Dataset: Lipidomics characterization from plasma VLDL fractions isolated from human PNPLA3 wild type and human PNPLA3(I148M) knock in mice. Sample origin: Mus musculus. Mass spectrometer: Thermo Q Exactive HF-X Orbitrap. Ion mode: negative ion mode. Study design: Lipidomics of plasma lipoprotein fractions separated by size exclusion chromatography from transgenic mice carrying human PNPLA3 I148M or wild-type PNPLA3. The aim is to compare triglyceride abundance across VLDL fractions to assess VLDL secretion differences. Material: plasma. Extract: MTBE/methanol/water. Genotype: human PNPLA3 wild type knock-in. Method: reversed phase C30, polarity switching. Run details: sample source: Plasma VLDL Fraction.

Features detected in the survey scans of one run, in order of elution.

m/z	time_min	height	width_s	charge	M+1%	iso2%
212.9789	13.23	1.9e5	12	-	-	-
458.8951	13.23	1.9e5	12	-	-	-
538.9269	13.23	1.7e5	36	-	-	-
514.9219	13.23	1.6e5	14	-	-	-
492.8564	13.23	1.6e5	10	-	-	-
522.9105	13.23	1.4e5	14	-	-	-
499.4364	13.23	1.3e5	10	-	-	-
301.1151	13.23	1.2e5	22	-	-	-
690.9563	13.23	1.2e5	16	-	-	-
928.5676	13.23	1.0e5	14	-	-	-
504.8773	13.23	1.0e5	16	-	-	-
553.8812	13.23	9.6e4	8	-	-	-
284.9429	13.23	8.3e4	13	-	-	-
574.8196	13.23	7.8e4	16	-	-	-
244.1068	13.23	7.5e4	12	-	-	-
814.6004	13.24	1.8e5	13	1	37	-
470.9134	13.24	1.1e5	16	-	-	-
425.4007	13.24	1.0e5	27	-	-	-
299.9193	13.24	9.4e4	21	-	-	-
590.8985	13.24	8.3e4	60	-	-	-
1069.5559	13.24	7.1e4	14	-	-	-
371.1688	13.24	6.8e4	7	-	-	-
483.4430	13.26	1.5e5	21	1	43	-
624.8594	13.26	1.3e5	42	-	-	-
550.9455	13.26	1.3e5	22	-	-	-
209.1543	13.26	1.0e5	20	-	-	-
584.8415	13.26	8.5e4	25	-	-	-
511.4740	13.26	8.5e4	11	-	-	-
844.9491	13.26	8.5e4	17	-	-	-
576.8824	13.26	7.5e4	30	-	-	-
852.5767	13.26	5.9e4	12	-	-	-
608.8466	13.27	2.0e5	22	-	-	-
654.8265	13.27	1.4e5	24	-	-	-
344.0910	13.27	1.4e5	16	-	-	-
230.0973	13.27	9.3e4	12	-	-	-
315.0820	13.27	8.4e4	51	-	-	-
285.9095	13.27	6.6e4	13	-	-	-
369.1032	13.29	1.7e5	27	-	-	-
542.8552	13.29	1.3e5	14	-	-	-
414.1249	13.29	1.2e5	31	-	-	-
457.1673	13.29	1.0e5	35	-	-	-
540.9244	13.29	9.9e4	22	-	-	-
243.0605	13.29	9.6e4	25	-	-	-
602.8542	13.29	9.2e4	44	-	-	-
327.0930	13.29	8.2e4	23	-	-	-
554.9390	13.29	8.2e4	19	-	-	-
769.5718	13.29	5.5e4	7	-	-	-
574.8851	13.30	2.1e5	26	-	-	-
746.5153	13.30	1.6e5	6	1	56	-
355.0876	13.30	1.4e5	20	-	-	-
455.4115	13.30	1.2e5	19	-	-	-
652.8294	13.30	1.1e5	42	-	-	-
396.8916	13.30	1.1e5	29	-	-	-
372.1273	13.30	8.8e4	152	-	-	-
385.1344	13.30	8.0e4	12	-	-	-
607.8520	13.30	6.2e4	7	-	-	-
622.8622	13.32	2.0e5	77	-	-	-
386.1301	13.32	1.2e5	24	-	-	-
610.8429	13.32	1.0e5	70	-	-	-
618.8681	13.33	2.2e5	86	-	-	-
249.0086	13.33	2.1e5	5	-	-	-
604.8522	13.33	1.9e5	55	-	-	-
413.0907	13.33	9.6e4	23	-	-	-
485.1624	13.33	8.4e4	6	-	-	-
342.0532	13.33	7.7e4	12	-	-	-
239.0671	13.33	6.1e4	4	-	-	-
644.8051	13.33	5.8e4	10	-	-	-
249.9639	13.35	1.5e5	9	-	-	-
317.0969	13.35	1.1e5	48	-	-	-
400.1088	13.35	6.3e4	15	-	-	-
287.0696	13.37	1.1e5	58	-	-	-
331.1131	13.37	8.6e4	11	-	-	-
658.8203	13.37	7.8e4	24	-	-	-
598.9226	13.37	5.7e4	9	-	-	-
280.0900	13.38	8.8e4	22	-	-	-
573.8916	13.38	6.4e4	16	-	-	-
301.5250	13.38	6.3e4	14	-	-	-
202.9179	13.38	5.8e4	18	-	-	-
249.2138	13.39	9.2e4	13	-	-	-
358.0868	13.39	7.1e4	22	-	-	-
313.0464	13.39	5.7e4	11	-	-	-
249.9638	13.41	1.3e5	4	-	-	-
756.9461	13.41	9.6e4	27	-	-	-
642.8078	13.42	8.2e4	28	-	-	-
315.1036	13.42	6.6e4	12	-	-	-
294.9539	13.45	1.0e5	38	-	-	-
231.0484	13.45	8.6e4	13	-	-	-
278.1110	13.47	7.9e4	14	-	-	-
554.9397	13.48	6.6e4	16	-	-	-
840.5785	13.48	5.8e4	7	-	-	-
634.8812	13.50	7.7e4	20	-	-	-
397.3690	13.50	7.3e4	10	-	-	-
777.5409	13.53	2.1e5	7	1	38	-
735.5828	13.53	8.1e4	37	-	-	-
690.9562	13.53	7.1e4	13	-	-	-
311.1693	13.55	7.7e4	40	-	-	-
249.9637	13.56	1.2e5	9	-	-	-
480.9605	13.56	5.6e4	8	-	-	-
362.9416	13.57	6.7e4	22	-	-	-
540.9244	13.57	6.1e4	11	-	-	-
248.9494	13.60	1.9e5	26	-	-	-
737.5835	13.60	8.5e4	4	-	-	-
514.9213	13.60	6.1e4	15	-	-	-
250.1605	13.62	1.0e5	30	-	-	-
219.0984	13.62	6.8e4	26	-	-	-
357.1529	13.63	7.5e4	18	-	-	-
458.8948	13.63	6.7e4	20	-	-	-
793.6307	13.65	9.5e4	22	-	-	-
224.9615	13.66	1.3e5	14	-	-	-
262.9896	13.66	8.4e4	15	-	-	-
350.8677	13.69	1.1e5	30	-	-	-
640.8108	13.69	9.9e4	92	-	-	-
840.9464	13.69	6.1e4	11	-	-	-
224.9654	13.72	1.3e5	47	-	-	-
816.5775	13.72	9.3e4	10	-	-	-
346.9974	13.74	8.3e4	31	-	-	-
216.1180	13.74	5.8e4	6	-	-	-
249.0103	13.75	1.6e5	19	-	-	-
304.9145	13.75	8.8e4	23	-	-	-
722.5143	13.75	8.0e4	5	-	-	-
203.0600	13.75	5.7e4	16	-	-	-
522.9098	13.75	5.6e4	7	-	-	-
658.8202	13.77	6.6e4	32	-	-	-
232.9320	13.78	9.9e4	13	-	-	-
231.0490	13.78	6.9e4	8	-	-	-
825.6358	13.79	8.6e4	7	-	-	-
757.6476	13.81	1.9e5	12	1	60	-
403.0933	13.81	7.3e4	36	-	-	-
249.9640	13.82	1.3e5	11	-	-	-
702.5091	13.82	9.3e4	14	-	-	-
290.1196	13.82	6.6e4	9	-	-	-
576.8825	13.84	7.4e4	11	-	-	-
666.5110	13.85	1.0e5	77	-	-	-
249.2142	13.85	9.8e4	28	-	-	-
701.5861	13.87	7.7e4	21	-	-	-
376.0681	13.88	7.0e4	21	-	-	-
399.9604	13.90	6.8e4	14	-	-	-
642.8076	13.90	6.7e4	17	-	-	-
358.0870	13.90	6.6e4	12	-	-	-
299.9193	13.91	8.7e4	17	-	-	-
262.9897	13.91	7.6e4	11	-	-	-
285.9092	13.91	7.2e4	14	-	-	-
413.0905	13.91	6.3e4	5	-	-	-
500.9072	13.93	6.9e4	9	-	-	-
239.9028	13.93	6.1e4	19	-	-	-
756.9451	13.94	8.8e4	16	-	-	-
758.9426	13.94	8.7e4	5	-	-	-
616.8697	13.94	7.3e4	21	-	-	-
737.5810	13.94	6.4e4	7	-	-	-
249.9639	13.96	1.4e5	6	-	-	-
280.0900	13.96	1.1e5	67	-	-	-
507.2078	13.97	9.1e4	10	-	-	-
342.0534	13.97	8.7e4	5	-	-	-
314.9094	13.97	5.8e4	14	-	-	-
237.0757	13.99	9.8e4	56	-	-	-
719.5872	13.99	7.3e4	22	-	-	-
840.9453	13.99	7.0e4	17	-	-	-
458.8947	13.99	6.9e4	9	-	-	-
208.0495	13.99	6.1e4	7	-	-	-
250.1604	14.00	8.8e4	45	-	-	-
456.8986	14.00	5.9e4	12	-	-	-
325.1847	14.02	7.1e4	4	-	-	-
301.5273	14.02	6.3e4	5	-	-	-
775.5978	14.03	1.1e5	8	-	-	-
313.0464	14.03	6.6e4	5	-	-	-
304.9144	14.05	1.0e5	20	-	-	-
300.0816	14.06	1.0e5	22	-	-	-
231.0481	14.06	6.9e4	12	-	-	-
495.4785	14.08	6.5e4	5	-	-	-
301.1154	14.08	6.4e4	7	-	-	-
689.5858	14.08	5.9e4	15	-	-	-
235.9193	14.09	5.6e4	22	-	-	-
588.8353	14.09	5.6e4	9	-	-	-
224.9616	14.11	1.3e5	20	-	-	-
457.1671	14.11	6.3e4	17	-	-	-
249.9637	14.12	1.4e5	22	-	-	-
872.5652	14.14	1.7e5	12	1	37	-
290.1195	14.14	9.5e4	18	-	-	-
638.8137	14.14	6.3e4	6	-	-	-
414.1248	14.15	9.4e4	36	-	-	-
239.0673	14.15	6.1e4	8	-	-	-
248.9366	14.17	1.2e5	8	-	-	-
840.9465	14.17	8.7e4	10	-	-	-
202.9179	14.17	8.3e4	22	-	-	-
344.0909	14.17	7.7e4	17	-	-	-
616.8701	14.18	6.5e4	17	-	-	-
311.1693	14.18	6.3e4	10	-	-	-
314.9094	14.18	5.8e4	14	-	-	-
230.0978	14.18	5.7e4	9	-	-	-
500.9068	14.20	8.6e4	41	-	-	-
212.9649	14.20	7.5e4	39	-	-	-
284.9428	14.20	7.1e4	4	-	-	-
770.9610	14.22	7.3e4	28	-	-	-
231.1102	14.22	6.8e4	12	-	-	-
831.5971	14.24	8.5e4	16	-	-	-
403.0933	14.24	8.3e4	40	-	-	-
353.9549	14.24	7.5e4	45	-	-	-
346.9975	14.24	6.9e4	48	-	-	-
511.4741	14.24	6.6e4	13	-	-	-
790.5402	14.25	1.8e5	6	1	63	-
239.9029	14.25	8.1e4	49	-	-	-
667.5146	14.25	6.3e4	8	-	-	-
514.9218	14.25	5.9e4	5	-	-	-
224.9656	14.28	1.1e5	5	-	-	-
731.6234	14.28	9.3e4	42	-	-	-
371.9015	14.28	9.3e4	6	-	-	-
278.1110	14.28	7.0e4	15	-	-	-
303.9142	14.30	1.2e5	20	-	-	-
249.0108	14.30	1.2e5	11	-	-	-
249.1177	14.30	1.1e5	64	-	-	-
701.5855	14.30	7.5e4	30	-	-	-
225.8970	14.31	2.0e5	5	-	-	-
362.8761	14.31	1.9e5	11	-	-	-
207.9309	14.31	1.9e5	9	-	-	-
299.9192	14.31	1.7e5	10	-	-	-
236.9298	14.31	1.5e5	7	-	-	-
249.9639	14.31	1.3e5	9	-	-	-
325.1845	14.31	9.2e4	89	-	-	-
285.9093	14.31	8.6e4	15	-	-	-
249.2142	14.33	1.3e5	9	-	-	-
652.8291	14.33	1.1e5	46	-	-	-
315.0819	14.33	8.2e4	17	-	-	-
466.9451	14.33	8.1e4	37	-	-	-
313.0465	14.33	6.0e4	12	-	-	-
218.0781	14.34	7.3e4	31	-	-	-
301.5280	14.34	6.8e4	11	-	-	-
799.6117	14.34	6.4e4	33	-	-	-
235.9192	14.34	5.7e4	11	-	-	-
659.4672	14.36	8.4e4	16	-	-	-
262.9897	14.36	6.9e4	11	-	-	-
922.5810	14.37	1.4e5	10	1	68	-
756.9458	14.39	8.9e4	77	-	-	-
581.5276	14.39	6.8e4	12	-	-	-
658.8199	14.39	6.7e4	26	-	-	-
576.8830	14.39	5.9e4	15	-	-	-
248.8267	14.40	9.0e4	9	-	-	-
247.7947	14.40	7.4e4	18	-	-	-
386.1302	14.40	7.0e4	8	-	-	-
357.1528	14.40	6.1e4	8	-	-	-
527.4671	14.42	1.0e5	79	-	-	-
458.8951	14.42	7.1e4	27	-	-	-
642.8076	14.42	6.6e4	29	-	-	-
857.6044	14.43	1.1e5	9	-	-	-
202.9178	14.43	6.4e4	8	-	-	-
555.4987	14.43	6.3e4	18	-	-	-
610.8430	14.44	8.8e4	30	-	-	-
342.0535	14.44	8.2e4	17	-	-	-
1017.8395	14.47	2.1e5	9	1	92	53
249.0233	14.47	1.9e5	17	-	-	-
290.1196	14.47	1.2e5	48	-	-	-
770.9632	14.47	8.7e4	11	-	-	-
358.0866	14.47	8.6e4	27	-	-	-
472.9363	14.47	8.4e4	18	-	-	-
413.0909	14.47	8.0e4	41	-	-	-
457.1672	14.47	7.5e4	24	-	-	-
584.8413	14.47	7.3e4	5	-	-	-
649.5150	14.47	6.9e4	9	-	-	-
203.0601	14.47	6.8e4	20	-	-	-
1044.8580	14.49	1.4e5	5	1	70	-
396.8916	14.49	1.1e5	47	-	-	-
814.6027	14.49	1.0e5	8	-	-	-
315.1035	14.49	6.9e4	18	-	-	-
1026.8557	14.49	5.5e4	7	-	-	-
640.6262	14.50	9.6e4	6	-	-	-
540.9242	14.50	5.9e4	9	-	-	-
288.9365	14.50	5.7e4	12	-	-	-
1075.8868	14.52	6.9e4	4	-	-	-
499.4362	14.53	9.4e4	14	-	-	-
456.8984	14.53	6.1e4	16	-	-	-
311.0478	14.53	5.8e4	9	-	-	-
300.0816	14.55	8.5e4	39	-	-	-
294.9540	14.56	1.1e5	33	-	-	-
833.6032	14.56	9.6e4	13	-	-	-
386.1302	14.56	6.0e4	12	-	-	-
344.0911	14.56	5.5e4	9	-	-	-
224.9650	14.59	1.1e5	5	-	-	-
249.2138	14.59	7.8e4	15	-	-	-
562.8748	14.59	7.0e4	16	-	-	-
793.6298	14.59	6.7e4	6	-	-	-
427.1567	14.59	5.8e4	8	-	-	-
313.0468	14.61	8.1e4	19	-	-	-
634.8810	14.61	6.2e4	7	-	-	-
719.5876	14.61	6.0e4	17	-	-	-
898.5811	14.62	1.8e5	9	-	-	-
582.8829	14.62	7.8e4	28	-	-	-
362.9415	14.62	7.7e4	22	-	-	-
536.8642	14.63	9.9e4	70	-	-	-
534.9319	14.63	6.5e4	23	-	-	-
235.9192	14.63	6.4e4	21	-	-	-
770.9608	14.65	7.4e4	20	-	-	-
385.1338	14.65	5.6e4	8	-	-	-
455.1518	14.66	9.0e4	55	-	-	-
899.5852	14.68	8.1e4	11	-	-	-
218.0781	14.68	8.1e4	6	-	-	-
284.9432	14.68	5.5e4	11	-	-	-
212.9649	14.69	6.1e4	24	-	-	-
509.4945	14.69	5.7e4	5	-	-	-
248.8270	14.72	7.5e4	21	-	-	-
514.9217	14.72	6.8e4	14	-	-	-
249.9638	14.74	1.5e5	5	-	-	-
278.1110	14.74	8.3e4	6	-	-	-
357.1529	14.74	7.9e4	15	-	-	-
249.2188	14.74	6.0e4	8	-	-	-
248.7303	14.75	1.3e5	17	-	-	-
202.9180	14.75	8.8e4	19	-	-	-
642.8078	14.75	6.5e4	11	-	-	-
249.9639	14.77	1.3e5	7	-	-	-
371.9013	14.77	6.0e4	5	-	-	-
248.9368	14.78	1.1e5	8	-	-	-
304.9145	14.78	1.0e5	44	-	-	-
701.5852	14.80	7.3e4	27	-	-	-
216.1178	14.80	5.8e4	18	-	-	-
576.8835	14.80	5.6e4	6	-	-	-
458.8948	14.81	7.8e4	17	-	-	-
218.0782	14.81	7.5e4	5	-	-	-
588.8356	14.81	5.7e4	5	-	-	-
590.8986	14.82	9.2e4	7	-	-	-
731.6233	14.82	7.5e4	13	-	-	-
840.9466	14.84	8.3e4	40	-	-	-
610.8419	14.84	7.3e4	8	-	-	-
358.0870	14.84	7.0e4	8	-	-	-
719.5869	14.84	5.6e4	5	-	-	-
250.1603	14.85	8.5e4	45	-	-	-
247.7949	14.87	7.4e4	42	-	-	-
920.9521	14.88	6.5e4	19	-	-	-
203.0600	14.88	5.5e4	13	-	-	-
249.9638	14.90	1.5e5	4	-	-	-
762.6032	14.91	7.1e4	11	-	-	-
230.0978	14.91	6.6e4	9	-	-	-
555.4986	14.91	6.5e4	10	-	-	-
288.9365	14.93	8.5e4	22	-	-	-
231.1103	14.93	8.1e4	18	-	-	-
232.9320	14.93	7.9e4	14	-	-	-
638.8131	14.93	6.3e4	11	-	-	-
249.2138	14.94	1.1e5	10	-	-	-
249.9639	14.97	1.4e5	5	-	-	-
248.8269	14.97	9.0e4	7	-	-	-
349.8749	14.97	6.1e4	31	-	-	-
235.9195	14.97	5.9e4	7	-	-	-
224.9623	14.99	1.6e5	74	-	-	-
292.0903	14.99	7.5e4	17	-	-	-
602.8538	14.99	6.9e4	11	-	-	-
362.9415	15.00	9.9e4	10	-	-	-
552.9430	15.00	8.9e4	18	-	-	-
262.9897	15.00	7.4e4	51	-	-	-
278.1111	15.00	7.0e4	14	-	-	-
371.9017	15.00	6.5e4	14	-	-	-
469.4272	15.02	6.2e4	9	-	-	-
218.0781	15.05	6.7e4	8	-	-	-
414.1249	15.05	6.7e4	12	-	-	-
688.9581	15.06	8.9e4	38	-	-	-
774.5462	15.07	1.5e5	5	-	-	-
249.9639	15.07	1.2e5	7	-	-	-
610.8432	15.07	7.5e4	29	-	-	-
212.9649	15.07	7.5e4	10	-	-	-
317.0969	15.09	9.4e4	13	-	-	-
396.8917	15.09	6.7e4	14	-	-	-
311.1693	15.10	8.4e4	59	-	-	-
280.0898	15.10	7.7e4	18	-	-	-
245.9891	15.12	8.2e4	12	-	-	-
642.8076	15.12	7.6e4	6	-	-	-
719.5875	15.12	7.6e4	12	-	-	-
355.0872	15.13	9.7e4	28	-	-	-
582.8820	15.13	7.3e4	13	-	-	-
357.1530	15.13	6.8e4	12	-	-	-
230.0978	15.13	6.2e4	4	-	-	-
357.1164	15.15	8.8e4	17	-	-	-
249.9637	15.16	1.3e5	7	-	-	-
248.8297	15.16	9.8e4	98	-	-	-
840.9455	15.16	8.3e4	12	-	-	-
301.1153	15.16	6.5e4	4	-	-	-
540.9238	15.16	5.9e4	8	-	-	-
666.5102	15.16	5.9e4	12	-	-	-
640.8104	15.18	8.4e4	32	-	-	-
555.4989	15.18	7.0e4	7	-	-	-
471.9433	15.18	6.3e4	9	-	-	-
399.9603	15.18	6.0e4	6	-	-	-
386.1300	15.20	7.5e4	7	-	-	-
249.2140	15.21	1.2e5	53	-	-	-
249.1167	15.21	8.8e4	6	-	-	-
562.8746	15.21	7.9e4	34	-	-	-
472.9365	15.22	7.9e4	10	-	-	-
701.5852	15.22	5.6e4	7	-	-	-
731.6228	15.24	7.6e4	22	-	-	-
216.1178	15.28	6.0e4	9	-	-	-
245.9891	15.30	7.9e4	6	-	-	-
209.1542	15.31	5.9e4	24	-	-	-
212.9648	15.33	6.3e4	14	-	-	-
253.0893	15.33	5.7e4	5	-	-	-
249.9638	15.34	1.2e5	17	-	-	-
249.1207	15.34	8.0e4	8	-	-	-
776.5617	15.36	1.3e5	7	1	53	-
719.5869	15.36	7.3e4	13	-	-	-
414.9849	15.36	6.4e4	6	-	-	-
288.9364	15.37	9.1e4	26	-	-	-
278.1111	15.37	6.3e4	11	-	-	-
232.9317	15.39	1.8e5	6	-	-	-
362.8760	15.39	1.5e5	25	-	-	-
250.9809	15.39	1.5e5	12	-	-	-
225.8971	15.39	1.3e5	11	-	-	-
